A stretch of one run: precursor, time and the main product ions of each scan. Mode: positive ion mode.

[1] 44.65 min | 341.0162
m/z & rel. int. \\
109.079 & 1309 \\
111.136 & 554 \\
121.131 & 357 \\
123.145 & 605 \\
137.094 & 457 \\
229.253 & 312 \\
249.261 & 737 \\
265.276 & 587 \\
267.333 & 1814 \\
281.284 & 2123 \\
282.274 & 403 \\
283.205 & 502 \\
295.331 & 728 \\
299.307 & 1151 \\
304.292 & 287 \\
305.216 & 655 \\
309.127 & 303 \\
322.214 & 2119 \\
323.260 & 2426 \\
324.289 & 339 \\
325.094 & 10000 \\
326.058 & 2773 \\

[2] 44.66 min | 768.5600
m/z & rel. int. \\
184.038 & 621 \\
313.229 & 117 \\
551.568 & 10000 \\
552.489 & 149 \\
585.617 & 112 \\
627.518 & 1126 \\
670.681 & 102 \\
705.509 & 170 \\
709.467 & 1345 \\
710.416 & 161 \\
723.567 & 100 \\
750.629 & 341 \\

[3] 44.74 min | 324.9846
m/z & rel. int. \\
109.031 & 269 \\
137.169 & 529 \\
167.144 & 797 \\
170.166 & 296 \\
194.114 & 809 \\
223.175 & 326 \\
237.139 & 321 \\
247.099 & 473 \\
251.249 & 390 \\
261.273 & 903 \\
265.140 & 829 \\
267.183 & 1292 \\
269.216 & 748 \\
276.014 & 301 \\
279.150 & 1342 \\
280.238 & 622 \\
282.113 & 313 \\
289.362 & 1702 \\
293.258 & 662 \\
306.304 & 1039 \\
307.211 & 10000 \\
308.218 & 1086 \\

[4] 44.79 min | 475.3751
m/z & rel. int. \\
99.093 & 4326 \\
113.079 & 3115 \\
127.136 & 303 \\
141.052 & 6289 \\
148.978 & 1338 \\
155.115 & 4712 \\
167.061 & 699 \\
169.106 & 3276 \\
289.074 & 10000 \\
301.863 & 612 \\
303.176 & 7080 \\
307.187 & 7271 \\
317.092 & 6030 \\
321.177 & 5664 \\
335.208 & 4348 \\
339.338 & 2417 \\
412.253 & 853 \\
417.397 & 439 \\
419.295 & 1937 \\
430.339 & 620 \\
457.531 & 2296 \\
458.445 & 530 \\

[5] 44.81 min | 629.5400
m/z & rel. int. \\
175.070 & 107 \\
203.138 & 260 \\
204.167 & 285 \\
269.211 & 509 \\
270.227 & 569 \\
271.245 & 330 \\
272.273 & 105 \\
287.284 & 136 \\
288.270 & 209 \\
341.317 & 5542 \\
342.326 & 10000 \\
343.331 & 5259 \\
344.421 & 240 \\
345.338 & 159 \\
396.393 & 205 \\
397.296 & 228 \\
465.457 & 114 \\
566.528 & 126 \\
571.392 & 119 \\
611.546 & 386 \\
612.580 & 122 \\

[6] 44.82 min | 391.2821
m/z & rel. int. \\
71.096 & 1172 \\
113.054 & 3792 \\
148.931 & 10000 \\
166.954 & 2021 \\
233.088 & 194 \\
260.979 & 2620 \\
279.092 & 9878 \\
279.938 & 303 \\
328.283 & 202 \\
331.317 & 102 \\
345.399 & 112 \\
346.282 & 322 \\
355.331 & 106 \\
373.277 & 651 \\
374.337 & 145 \\

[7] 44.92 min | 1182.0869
m/z & rel. int. \\
333.219 & 164 \\
365.356 & 205 \\
538.541 & 320 \\
573.158 & 3594 \\
583.418 & 217 \\
601.137 & 7456 \\
619.341 & 298 \\
621.430 & 222 \\
673.196 & 2291 \\
674.246 & 163 \\
699.586 & 193 \\
701.042 & 8242 \\
701.758 & 351 \\
821.480 & 393 \\
1009.896 & 196 \\
1080.832 & 165 \\
1105.747 & 217 \\
1136.979 & 261 \\
1146.816 & 481 \\
1162.585 & 240 \\
1164.649 & 3516 \\
1165.269 & 10000 \\

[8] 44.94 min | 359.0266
m/z & rel. int. \\
119.072 & 726 \\
229.276 & 868 \\
247.221 & 743 \\
256.270 & 722 \\
260.306 & 816 \\
267.058 & 970 \\
269.246 & 764 \\
275.044 & 869 \\
285.103 & 922 \\
295.219 & 1091 \\
296.195 & 2262 \\
297.251 & 592 \\
299.178 & 929 \\
313.115 & 6450 \\
314.233 & 10000 \\
315.151 & 1228 \\
316.103 & 889 \\
317.090 & 3000 \\
323.243 & 792 \\
326.221 & 604 \\
341.243 & 8623 \\
342.244 & 3220 \\

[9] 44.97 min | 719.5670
m/z & rel. int. \\
184.001 & 10000 \\
184.939 & 1755 \\
701.675 & 194 \\
702.612 & 2455 \\

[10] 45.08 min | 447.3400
m/z & rel. int. \\
99.116 & 320 \\
141.163 & 214 \\
141.170 & 202 \\
149.023 & 10000 \\
149.044 & 1313 \\
151.041 & 556 \\
157.035 & 218 \\
165.090 & 375 \\
167.036 & 256 \\
178.199 & 258 \\
228.997 & 253 \\
316.150 & 202 \\
326.982 & 256 \\
327.192 & 237 \\
341.018 & 451 \\
342.015 & 410 \\
343.014 & 2240 \\
359.027 & 629 \\
360.025 & 709 \\
361.025 & 4563 \\
394.792 & 250 \\
401.718 & 229 \\

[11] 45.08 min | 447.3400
m/z & rel. int. \\
85.094 & 1243 \\
99.099 & 1014 \\
141.054 & 4534 \\
148.965 & 460 \\
167.029 & 106 \\
289.072 & 6587 \\
307.148 & 2546 \\
343.013 & 445 \\
431.067 & 10000 \\
431.857 & 158 \\

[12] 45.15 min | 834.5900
m/z & rel. int. \\
104.107 & 102 \\
120.966 & 192 \\
124.999 & 202 \\
184.072 & 10000 \\
185.076 & 1174 \\
186.077 & 990 \\
187.081 & 128 \\
207.997 & 2068 \\
262.049 & 132 \\
339.290 & 117 \\
341.303 & 149 \\
357.060 & 131 \\
569.452 & 112 \\
577.513 & 280 \\
627.530 & 330 \\
649.513 & 1720 \\
747.486 & 529 \\
752.511 & 117 \\

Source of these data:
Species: Mus musculus
Mass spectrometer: LTQ Orbitrap Velos
Method: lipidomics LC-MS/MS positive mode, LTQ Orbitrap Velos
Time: 4 days
Material: lung
Data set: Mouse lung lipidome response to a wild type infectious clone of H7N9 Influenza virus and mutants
